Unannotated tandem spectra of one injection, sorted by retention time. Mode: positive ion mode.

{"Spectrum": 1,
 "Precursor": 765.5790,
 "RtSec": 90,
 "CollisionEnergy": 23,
 "moz": [180.1405, 228.1293, 264.2344, 472.5697],
 "abundance": [90, 88, 93, 100]}

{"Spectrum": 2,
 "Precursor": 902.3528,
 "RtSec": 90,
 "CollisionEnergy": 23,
 "moz": [159.1383, 198.8620, 256.8223, 258.8109, 402.8333, 432.6932, 434.6891, 490.6513, 535.6831, 548.6124, 550.6085, 552.6057, 618.9529, 666.5272, 668.5240, 682.0855, 784.4375],
 "abundance": [31, 35, 35, 31, 30, 62, 61, 54, 34, 91, 100, 76, 40, 43, 47, 34, 43]}

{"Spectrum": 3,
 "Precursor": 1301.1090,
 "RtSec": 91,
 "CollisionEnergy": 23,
 "moz": [318.9157, 345.6892, 362.4357, 365.1111, 384.8034, 450.4918, 488.6569, 618.2820, 650.9432, 776.4487, 778.4449, 778.5188, 780.4443, 782.4424, 784.4399, 786.4359, 788.4331, 824.7986, 954.3224, 956.3176, 958.3165],
 "abundance": [5, 5, 5, 5, 5, 5, 4, 6, 6, 12, 44, 5, 100, 78, 32, 15, 11, 5, 12, 17, 15]}

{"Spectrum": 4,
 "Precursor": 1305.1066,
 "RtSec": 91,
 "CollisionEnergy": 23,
 "moz": [194.7811, 288.8053, 379.0939, 428.7391, 664.5286, 666.5262, 675.1450, 686.6089, 778.4504, 780.4453, 782.4415, 784.4389, 786.4360, 788.4357, 808.6415, 954.3177, 956.3217, 958.3156, 960.3198, 962.3079, 1043.5494, 1232.6405],
 "abundance": [3, 3, 4, 4, 6, 6, 4, 4, 25, 72, 100, 63, 23, 7, 4, 6, 15, 14, 8, 5, 4, 4]}

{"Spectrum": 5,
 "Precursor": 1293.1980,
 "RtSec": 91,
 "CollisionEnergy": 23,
 "moz": [140.9035, 151.1263, 232.0112, 387.7654, 546.2468, 570.0806, 625.4401, 778.4528, 780.4448, 782.4413, 784.4383, 786.4391, 914.4210, 956.3190, 958.3167, 960.3132, 979.1147, 1014.2767, 1016.2816, 1018.2778],
 "abundance": [9, 8, 7, 9, 8, 8, 10, 25, 88, 100, 63, 27, 9, 26, 23, 15, 10, 11, 15, 9]}

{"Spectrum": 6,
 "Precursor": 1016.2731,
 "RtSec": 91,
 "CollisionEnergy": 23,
 "moz": [168.1170, 256.8216, 430.6970, 432.6946, 488.6565, 490.6539, 546.6144, 548.6118, 550.6082, 552.6029, 604.5712, 606.5692, 608.5676, 662.5316, 664.5277, 666.5251, 668.5237, 722.4796, 724.4871, 780.4457, 782.4425, 784.4387],
 "abundance": [14, 18, 23, 32, 21, 28, 33, 87, 53, 15, 13, 43, 42, 18, 82, 100, 40, 15, 34, 32, 73, 36]}

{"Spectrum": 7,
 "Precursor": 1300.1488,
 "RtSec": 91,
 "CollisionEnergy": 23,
 "moz": [183.7936, 204.9110, 289.6837, 464.7937, 465.8860, 494.0775, 776.4498, 778.4484, 780.4465, 782.4415, 784.4382, 786.4344, 952.3227, 956.3187, 958.3136, 960.3130, 1010.2823, 1016.2773, 1018.2713, 1076.2480, 1219.0076],
 "abundance": [10, 10, 10, 11, 10, 10, 59, 100, 53, 90, 91, 43, 35, 33, 57, 48, 17, 13, 22, 12, 11]}

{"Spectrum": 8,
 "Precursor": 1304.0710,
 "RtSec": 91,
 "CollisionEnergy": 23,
 "moz": [256.8209, 662.5312, 664.5323, 776.4513, 778.4476, 780.4446, 782.4418, 784.4417, 786.4346, 788.4332, 952.3264, 954.3185, 956.3151, 958.3133, 960.3103, 1012.2807, 1014.2805],
 "abundance": [2, 4, 3, 13, 72, 100, 55, 10, 10, 7, 5, 16, 13, 3, 2, 3, 4]}

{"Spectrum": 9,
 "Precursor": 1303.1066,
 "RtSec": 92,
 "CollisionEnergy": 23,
 "moz": [138.9066, 312.2647, 664.5351, 776.4505, 778.4495, 780.4444, 780.5292, 782.4423, 784.4392, 786.4358, 788.4400, 832.6630, 954.3253, 956.3195, 958.3124, 960.3142, 981.8893, 989.2993, 1014.2773, 1016.2764],
 "abundance": [7, 4, 8, 6, 42, 91, 7, 100, 58, 22, 6, 4, 12, 18, 20, 9, 5, 5, 7, 7]}

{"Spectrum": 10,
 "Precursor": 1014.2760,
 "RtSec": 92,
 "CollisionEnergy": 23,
 "moz": [133.1122, 202.0887, 204.7870, 428.6992, 430.6974, 432.6915, 488.6548, 490.6505, 546.6134, 548.6118, 550.6085, 604.5718, 606.5699, 608.5659, 662.5297, 664.5273, 666.5240, 722.4885, 724.4793, 778.4465, 780.4445, 782.4395],
 "abundance": [9, 13, 8, 10, 26, 12, 20, 21, 42, 67, 17, 27, 23, 17, 39, 100, 40, 25, 18, 18, 55, 36]}

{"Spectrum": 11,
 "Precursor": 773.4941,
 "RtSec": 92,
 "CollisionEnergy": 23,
 "moz": [115.0039, 166.8011, 193.0940, 385.2892, 469.0782, 600.8298],
 "abundance": [92, 100, 85, 96, 93, 89]}

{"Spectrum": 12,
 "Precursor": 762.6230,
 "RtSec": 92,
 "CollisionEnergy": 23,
 "moz": [85.9062, 103.8467, 189.1754, 245.1601, 299.0616, 301.0597, 310.0705, 317.2505, 354.7391, 357.8193, 408.9545, 560.8581, 574.1005, 584.7239, 613.4505],
 "abundance": [74, 75, 82, 90, 87, 100, 75, 74, 78, 78, 80, 84, 100, 83, 86]}

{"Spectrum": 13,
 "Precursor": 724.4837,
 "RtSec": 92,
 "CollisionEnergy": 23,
 "moz": [80.9479, 171.9034, 187.1879, 218.0070, 254.8239, 256.8209, 258.8177, 259.9134, 314.7792, 316.7779, 331.0549, 370.7421, 372.7378, 374.7351, 376.7322, 425.7095, 430.6964, 432.6938, 434.6910, 488.6556, 490.6527, 492.6511],
 "abundance": [12, 9, 7, 8, 37, 100, 50, 9, 14, 12, 8, 16, 61, 58, 12, 8, 43, 43, 16, 14, 34, 14]}

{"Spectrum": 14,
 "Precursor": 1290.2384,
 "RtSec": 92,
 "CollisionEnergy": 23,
 "moz": [311.9577, 318.1640, 338.9479, 778.4504, 780.4451, 782.4423, 784.4381, 786.4393, 956.3169, 958.3138, 960.3112, 962.3100],
 "abundance": [15, 16, 23, 46, 62, 76, 100, 39, 33, 89, 92, 19]}

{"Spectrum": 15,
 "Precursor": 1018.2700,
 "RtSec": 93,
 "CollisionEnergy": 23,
 "moz": [256.8221, 430.6965, 432.6947, 434.6911, 488.6541, 490.6526, 492.6513, 548.6110, 550.6074, 552.6047, 606.5734, 608.5679, 610.5632, 664.5284, 666.5254, 668.5223, 670.5191, 724.4866, 726.4830, 782.4435, 784.4374, 786.4363],
 "abundance": [21, 16, 33, 28, 17, 15, 24, 68, 69, 44, 17, 41, 26, 53, 100, 99, 18, 17, 33, 29, 64, 39]}

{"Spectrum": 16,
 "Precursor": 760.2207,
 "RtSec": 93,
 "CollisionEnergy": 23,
 "moz": [191.8687, 221.0850, 239.0944, 281.0512, 283.0491, 298.1345, 299.0612, 300.0642, 301.0597, 355.0714, 357.0690, 359.0274, 361.0258, 415.0375, 416.0330, 417.0359, 429.0884, 430.0909, 431.0885, 503.1071, 504.1086, 505.1067],
 "abundance": [17, 31, 43, 35, 30, 16, 100, 39, 65, 41, 50, 29, 37, 21, 24, 36, 35, 27, 70, 39, 32, 62]}

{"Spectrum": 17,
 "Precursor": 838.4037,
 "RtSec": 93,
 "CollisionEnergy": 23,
 "moz": [92.9354, 138.9065, 196.8653, 217.9149, 254.8239, 256.8213, 420.3818, 430.6964, 486.6594, 488.6562, 490.6518, 546.6141, 548.6118, 593.2043, 604.5723, 778.4467, 780.4437, 782.4412],
 "abundance": [34, 45, 36, 33, 39, 53, 34, 100, 49, 70, 50, 100, 78, 36, 64, 73, 70, 87]}

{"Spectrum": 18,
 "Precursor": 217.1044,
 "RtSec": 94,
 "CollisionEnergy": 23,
 "moz": [184.9931, 187.0088, 199.0086, 203.0036, 217.1048],
 "abundance": [3, 7, 9, 23, 100]}

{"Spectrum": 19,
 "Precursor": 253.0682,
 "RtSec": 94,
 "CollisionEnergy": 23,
 "moz": [108.9035, 177.1277, 253.0680],
 "abundance": [5, 5, 100]}

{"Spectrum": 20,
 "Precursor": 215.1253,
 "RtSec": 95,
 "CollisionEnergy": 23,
 "moz": [49.0009, 49.0643, 78.9138, 79.0441, 80.8813, 83.8810, 104.1273, 108.9554, 128.0877, 155.8998, 171.0132, 183.0137, 185.0111, 187.0089, 197.0302, 201.0244, 203.0207, 215.1253],
 "abundance": [1, 1, 1, 1, 1, 1, 1, 1, 1, 1, 1, 2, 1, 1, 1, 16, 7, 100]}

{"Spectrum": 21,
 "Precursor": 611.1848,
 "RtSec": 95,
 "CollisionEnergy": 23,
 "moz": [79.0505, 221.0835, 239.0955, 256.8207, 258.8179, 300.0637, 355.0700, 356.0704, 357.0667, 370.1950, 432.7931, 490.0552, 611.1868],
 "abundance": [6, 13, 13, 23, 17, 8, 75, 100, 7, 8, 6, 12, 12]}

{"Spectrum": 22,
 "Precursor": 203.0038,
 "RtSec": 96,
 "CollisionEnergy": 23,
 "moz": [172.9932, 184.9933, 188.9882, 189.0054, 203.0039],
 "abundance": [6, 7, 20, 3, 100]}

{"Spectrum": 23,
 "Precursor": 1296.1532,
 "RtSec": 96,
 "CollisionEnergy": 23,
 "moz": [236.7728, 525.5160, 548.4683, 677.8300, 778.4433, 780.4448, 782.4425, 784.4417, 786.4382, 954.3241, 956.3201, 958.3204],
 "abundance": [9, 10, 12, 10, 50, 100, 94, 48, 17, 30, 33, 13]}

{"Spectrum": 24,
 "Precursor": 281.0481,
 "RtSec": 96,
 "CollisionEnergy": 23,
 "moz": [62.9988, 71.0284, 117.8562, 118.0399, 206.8040, 248.9553, 254.1431, 266.9655, 277.9192, 281.0484],
 "abundance": [13, 12, 12, 13, 12, 17, 12, 13, 12, 100]}

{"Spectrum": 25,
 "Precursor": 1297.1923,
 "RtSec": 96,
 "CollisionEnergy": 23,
 "moz": [374.7884, 709.2469, 776.4521, 778.4493, 778.5750, 780.4429, 782.4423, 784.4396, 786.4365, 958.3167, 960.3135, 1018.2734, 1020.2598],
 "abundance": [14, 15, 28, 71, 15, 84, 100, 100, 65, 18, 26, 17, 18]}

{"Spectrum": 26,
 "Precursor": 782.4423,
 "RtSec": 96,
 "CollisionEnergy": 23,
 "moz": [196.8659, 198.8625, 254.8235, 256.8206, 258.8181, 312.7829, 314.7791, 316.7762, 372.7383, 374.7344, 428.6996, 430.6963, 432.6935, 434.6909, 488.6548, 490.6518, 546.6138, 548.6107, 550.6072, 606.5681, 608.5657, 666.5232],
 "abundance": [8, 10, 17, 34, 10, 9, 24, 13, 33, 25, 16, 91, 100, 28, 46, 78, 33, 82, 46, 34, 26, 11]}

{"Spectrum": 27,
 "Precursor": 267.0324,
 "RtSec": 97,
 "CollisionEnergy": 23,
 "moz": [80.9481, 197.1272, 253.0512, 267.0338],
 "abundance": [63, 57, 80, 100]}

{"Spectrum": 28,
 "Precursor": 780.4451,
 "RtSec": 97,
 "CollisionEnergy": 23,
 "moz": [196.8661, 198.8624, 254.8234, 256.8208, 258.8183, 312.7826, 314.7795, 370.7415, 372.7383, 374.7358, 428.7000, 430.6964, 432.6933, 486.6564, 488.6550, 490.6517, 544.6173, 546.6140, 548.6104, 604.5731, 606.5692, 664.5284],
 "abundance": [8, 6, 23, 24, 5, 16, 23, 17, 36, 10, 40, 100, 53, 16, 66, 52, 9, 60, 71, 22, 34, 8]}

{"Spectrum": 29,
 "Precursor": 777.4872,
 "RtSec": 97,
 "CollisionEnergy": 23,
 "moz": [103.1063, 142.8599, 146.1145, 202.0657, 291.2150, 312.8293, 370.7428, 428.6989, 430.6970, 444.7246, 488.6543, 544.6158, 546.6143, 558.4988, 604.5687],
 "abundance": [43, 35, 38, 54, 38, 33, 43, 71, 89, 39, 98, 37, 100, 39, 39]}

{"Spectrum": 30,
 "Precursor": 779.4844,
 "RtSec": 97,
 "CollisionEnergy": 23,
 "moz": [104.9089, 134.0363, 254.8242, 314.7795, 365.2698, 372.7373, 428.7000, 430.6955, 432.6937, 488.6553, 490.6524, 546.6149, 548.6120, 594.4985, 604.5722, 606.5707, 634.0344],
 "abundance": [18, 22, 39, 28, 22, 24, 36, 100, 44, 66, 51, 59, 54, 18, 21, 26, 22]}

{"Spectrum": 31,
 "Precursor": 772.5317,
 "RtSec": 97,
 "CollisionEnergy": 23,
 "moz": [99.1294, 251.0233, 480.1489, 770.0973],
 "abundance": [100, 86, 96, 95]}

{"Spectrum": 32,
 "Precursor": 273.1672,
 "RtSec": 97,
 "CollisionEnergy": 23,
 "moz": [114.9904, 142.9777, 177.8433, 186.2293, 248.8073, 254.9956, 260.9912, 273.1671],
 "abundance": [1, 1, 1, 1, 1, 1, 8, 100]}

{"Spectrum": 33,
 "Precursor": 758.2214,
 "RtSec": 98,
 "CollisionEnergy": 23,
 "moz": [149.0451, 167.0560, 197.0491, 204.0242, 221.0845, 225.0432, 239.0949, 242.1764, 257.9382, 281.0512, 295.1022, 299.0618, 341.0184, 355.0699, 359.0285, 369.1225, 415.0370, 429.0888, 438.8333, 503.1076, 548.4218, 758.2243],
 "abundance": [9, 11, 3, 3, 11, 8, 19, 3, 4, 27, 4, 100, 10, 36, 30, 4, 39, 54, 3, 51, 4, 7]}

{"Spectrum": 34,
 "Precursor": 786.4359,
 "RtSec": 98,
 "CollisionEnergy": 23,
 "moz": [198.8625, 200.8593, 256.8201, 258.8181, 260.8151, 314.7797, 316.7769, 374.7334, 376.7338, 430.6971, 432.6940, 434.6906, 436.6875, 490.6522, 548.6108, 550.6077, 552.6051, 554.6027, 608.5682, 610.5644, 612.5582, 670.5155],
 "abundance": [13, 13, 26, 27, 10, 14, 23, 28, 20, 17, 83, 100, 44, 41, 22, 65, 63, 11, 21, 19, 15, 12]}

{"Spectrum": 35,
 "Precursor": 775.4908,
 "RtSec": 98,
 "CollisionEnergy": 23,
 "moz": [106.9253, 125.0621, 385.8520, 486.6587, 581.2787, 690.8660],
 "abundance": [90, 77, 100, 93, 78, 84]}

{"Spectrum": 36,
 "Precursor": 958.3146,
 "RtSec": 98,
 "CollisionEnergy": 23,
 "moz": [138.9065, 202.0888, 256.8217, 430.6971, 432.6945, 488.6560, 490.6531, 546.6149, 548.6097, 550.6079, 606.5660, 608.5648, 637.3937, 662.5317, 664.5294, 666.5251, 668.5259, 722.4891, 724.4836, 780.4445, 782.4430, 784.4423],
 "abundance": [12, 17, 22, 37, 52, 38, 36, 35, 93, 58, 67, 55, 12, 17, 59, 100, 32, 14, 21, 15, 37, 37]}

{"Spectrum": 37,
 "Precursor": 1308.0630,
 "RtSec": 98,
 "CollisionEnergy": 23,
 "moz": [662.5323, 664.5305, 666.5259, 722.4847, 778.4472, 780.3538, 780.4456, 782.4420, 784.4397, 786.4346, 788.4359, 954.3185, 956.3180, 958.3143, 960.3112, 1014.2806, 1016.2759],
 "abundance": [2, 4, 3, 2, 15, 2, 57, 100, 58, 12, 3, 2, 12, 13, 9, 2, 5]}

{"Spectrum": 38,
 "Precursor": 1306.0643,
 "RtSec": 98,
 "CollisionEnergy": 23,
 "moz": [660.5916, 662.5313, 664.5314, 666.5273, 776.4504, 778.4482, 780.4447, 782.4417, 784.4391, 786.4362, 788.4326, 954.3115, 956.3178, 958.3113, 1012.2859, 1014.2825, 1016.2767],
 "abundance": [2, 4, 6, 3, 3, 34, 98, 100, 33, 6, 6, 9, 15, 10, 2, 5, 4]}

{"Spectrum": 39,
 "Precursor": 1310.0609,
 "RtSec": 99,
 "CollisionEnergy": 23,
 "moz": [171.9779, 286.1216, 479.2305, 550.6102, 666.5278, 724.4857, 726.4807, 778.4485, 780.4443, 782.4415, 784.4382, 786.4355, 788.4333, 856.3211, 956.3209, 958.3137, 960.3137, 962.3132, 1016.2768, 1018.2701, 1020.2777, 1305.1980],
 "abundance": [2, 2, 2, 3, 4, 4, 3, 8, 46, 100, 100, 48, 9, 2, 6, 15, 15, 4, 4, 3, 3, 3]}

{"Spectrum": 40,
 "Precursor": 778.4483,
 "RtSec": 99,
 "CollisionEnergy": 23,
 "moz": [196.8657, 223.7855, 254.8234, 256.8222, 275.9314, 287.9116, 312.7832, 314.7800, 367.9736, 370.7412, 372.7373, 426.6790, 428.6998, 430.6967, 486.6588, 488.6553, 544.6171, 546.6138, 602.5770, 604.5712, 662.5312],
 "abundance": [6, 5, 26, 13, 5, 6, 14, 11, 4, 30, 29, 4, 87, 100, 47, 85, 32, 89, 9, 46, 14]}

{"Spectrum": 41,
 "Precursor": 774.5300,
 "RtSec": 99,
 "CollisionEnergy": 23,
 "moz": [82.6161, 90.2869, 236.0107, 269.0486, 457.6711],
 "abundance": [91, 85, 90, 100, 95]}

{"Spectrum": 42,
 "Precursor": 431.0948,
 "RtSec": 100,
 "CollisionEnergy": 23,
 "moz": [52.9923, 53.9162, 80.9477, 138.9866, 155.0849, 190.9578, 196.8647, 198.8620, 254.8240, 256.8210, 274.0985, 278.3286, 361.0270, 431.0945],
 "abundance": [2, 1, 6, 1, 1, 1, 2, 2, 2, 3, 12, 1, 3, 100]}

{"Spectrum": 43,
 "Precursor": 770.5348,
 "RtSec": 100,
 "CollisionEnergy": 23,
 "moz": [89.1129, 349.4091, 609.5710, 654.4552],
 "abundance": [82, 100, 80, 85]}

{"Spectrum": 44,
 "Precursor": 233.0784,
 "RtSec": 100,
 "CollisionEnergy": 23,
 "moz": [88.9163, 118.9785, 145.0500, 151.0215, 154.1641, 219.0159, 233.0783],
 "abundance": [1, 2, 1, 2, 2, 7, 100]}

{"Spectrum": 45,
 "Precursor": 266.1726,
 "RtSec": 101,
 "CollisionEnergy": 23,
 "moz": [100.1121, 266.1726],
 "abundance": [1, 100]}

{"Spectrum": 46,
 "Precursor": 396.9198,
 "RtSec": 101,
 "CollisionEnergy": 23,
 "moz": [69.0268, 94.1326, 114.0912, 259.0684, 329.1962, 353.0893, 364.8942, 378.9077, 382.9037, 387.7971, 388.2970, 396.9196],
 "abundance": [5, 5, 6, 4, 4, 4, 7, 5, 76, 6, 6, 100]}

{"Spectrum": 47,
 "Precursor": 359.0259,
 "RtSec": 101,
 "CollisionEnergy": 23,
 "moz": [117.1319, 262.1406, 263.7121, 316.9991, 359.0255],
 "abundance": [5, 5, 5, 6, 100]}

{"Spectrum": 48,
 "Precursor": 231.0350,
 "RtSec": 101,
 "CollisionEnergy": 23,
 "moz": [55.9617, 56.9924, 69.9245, 76.9889, 161.1901, 177.9046, 200.0683, 217.0195, 218.0191],
 "abundance": [9, 7, 8, 8, 8, 7, 9, 15, 100]}

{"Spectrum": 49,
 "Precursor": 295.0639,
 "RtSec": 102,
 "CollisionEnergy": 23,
 "moz": [90.1096, 91.0885, 158.1345, 262.9714, 295.0639],
 "abundance": [12, 10, 11, 13, 100]}

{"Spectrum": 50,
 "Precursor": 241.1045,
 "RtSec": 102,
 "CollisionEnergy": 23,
 "moz": [58.0651, 77.9501, 138.8540, 166.0602, 228.0040, 241.1048],
 "abundance": [6, 4, 4, 18, 7, 100]}

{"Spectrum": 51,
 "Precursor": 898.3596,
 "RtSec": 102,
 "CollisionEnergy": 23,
 "moz": [171.1309, 202.0887, 212.0269, 248.8287, 334.3511, 430.6977, 432.6937, 488.6545, 490.6541, 491.5706, 520.2767, 546.6141, 548.6111, 550.6077, 604.5712, 606.5688, 666.5240, 777.6854, 787.8370],
 "abundance": [24, 41, 22, 25, 27, 75, 48, 54, 40, 30, 26, 66, 100, 35, 28, 68, 34, 26, 27]}

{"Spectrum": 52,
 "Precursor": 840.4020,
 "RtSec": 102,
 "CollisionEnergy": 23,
 "moz": [97.1214, 224.7421, 256.8221, 432.6937, 490.6513, 546.6158, 548.6067, 550.6083, 606.5687, 656.6026, 780.4476, 784.4362, 789.1126, 820.4804],
 "abundance": [40, 45, 66, 76, 56, 52, 91, 42, 70, 43, 100, 75, 50, 42]}

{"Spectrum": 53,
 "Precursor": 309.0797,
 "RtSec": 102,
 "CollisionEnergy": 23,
 "moz": [68.8872, 128.0529, 136.0758, 174.0583, 177.1023, 263.1213, 276.8947, 290.9109, 290.9686, 292.1005, 294.9057, 294.9980, 309.0797],
 "abundance": [4, 8, 6, 100, 14, 22, 4, 39, 3, 6, 13, 4, 67]}

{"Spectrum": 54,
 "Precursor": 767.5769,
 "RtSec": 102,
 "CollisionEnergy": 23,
 "moz": [123.9718, 138.9090, 297.6948, 386.6781, 430.8224, 473.3577, 485.8947, 614.5999],
 "abundance": [90, 96, 100, 94, 96, 89, 96, 91]}

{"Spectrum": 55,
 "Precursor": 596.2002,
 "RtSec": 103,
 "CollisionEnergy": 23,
 "moz": [75.0715, 235.9892, 345.6786, 412.4674, 418.7256, 437.6573, 596.1995],
 "abundance": [1, 1, 1, 1, 1, 1, 100]}

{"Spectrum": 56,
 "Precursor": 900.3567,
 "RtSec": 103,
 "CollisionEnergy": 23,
 "moz": [110.0538, 430.6959, 432.6941, 434.6902, 490.6531, 546.6127, 548.6100, 550.6077, 552.6068, 583.4714, 608.5670, 666.5253, 782.4478, 852.0521],
 "abundance": [26, 56, 100, 37, 63, 31, 91, 97, 26, 30, 43, 54, 29, 31]}

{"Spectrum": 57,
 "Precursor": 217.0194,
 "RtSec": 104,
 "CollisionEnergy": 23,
 "moz": [53.0420, 56.0093, 100.1122, 156.0737, 188.0089, 200.0089, 204.0034],
 "abundance": [9, 11, 10, 12, 27, 17, 100]}

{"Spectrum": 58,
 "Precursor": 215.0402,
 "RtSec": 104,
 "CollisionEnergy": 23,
 "moz": [82.0462, 84.1079, 112.0727, 138.8938, 170.9954, 171.0143, 173.0105, 183.0141, 185.0109, 185.0297, 187.0088, 189.0057, 197.0301, 201.0246, 202.0255, 203.0208, 203.0829, 215.0401],
 "abundance": [3, 2, 2, 2, 4, 8, 2, 16, 8, 8, 6, 3, 8, 100, 3, 57, 7, 59]}

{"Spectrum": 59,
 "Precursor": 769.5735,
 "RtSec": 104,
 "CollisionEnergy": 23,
 "moz": [88.8830, 137.8223, 205.0288, 325.9457],
 "abundance": [100, 87, 98, 93]}

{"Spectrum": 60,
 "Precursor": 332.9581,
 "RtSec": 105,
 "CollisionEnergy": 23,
 "moz": [51.9751, 84.8925, 91.9144, 164.0281, 177.0218, 183.8090, 262.9709, 273.1090, 276.8012, 276.9861, 291.0020, 294.9972, 309.0119, 318.9421, 332.9580],
 "abundance": [1, 1, 1, 1, 1, 1, 1, 1, 1, 10, 23, 2, 3, 10, 100]}

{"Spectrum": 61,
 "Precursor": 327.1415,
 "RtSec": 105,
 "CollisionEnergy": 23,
 "moz": [271.0789, 327.1413],
 "abundance": [1, 100]}

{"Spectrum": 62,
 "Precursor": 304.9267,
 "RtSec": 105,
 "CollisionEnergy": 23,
 "moz": [260.9913, 262.9702, 272.9908, 275.0075, 276.9861, 287.0075, 290.9114, 291.0018, 304.9268],
 "abundance": [14, 2, 5, 5, 9, 2, 2, 100, 37]}

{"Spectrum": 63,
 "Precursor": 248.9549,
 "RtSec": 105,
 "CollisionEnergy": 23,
 "moz": [52.0776, 142.1680, 198.9195, 230.9444, 231.1377, 233.0842, 234.9390, 248.9548],
 "abundance": [1, 1, 1, 2, 1, 1, 2, 100]}

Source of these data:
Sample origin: Homo sapiens
MS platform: Thermo Orbitrap Exploris 240
Preparation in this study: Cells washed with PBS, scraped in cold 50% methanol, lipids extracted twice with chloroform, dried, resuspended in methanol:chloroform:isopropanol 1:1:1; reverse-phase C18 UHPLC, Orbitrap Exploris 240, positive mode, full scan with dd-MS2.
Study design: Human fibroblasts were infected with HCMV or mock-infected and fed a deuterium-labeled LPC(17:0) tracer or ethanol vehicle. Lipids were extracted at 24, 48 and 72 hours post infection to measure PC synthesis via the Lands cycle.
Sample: strain: HFF-hTERT fibroblasts; time: 72 hours post infection; material: cultured fibroblast cells; treatment: HCMV infection (TB40/E-GFP)
Project: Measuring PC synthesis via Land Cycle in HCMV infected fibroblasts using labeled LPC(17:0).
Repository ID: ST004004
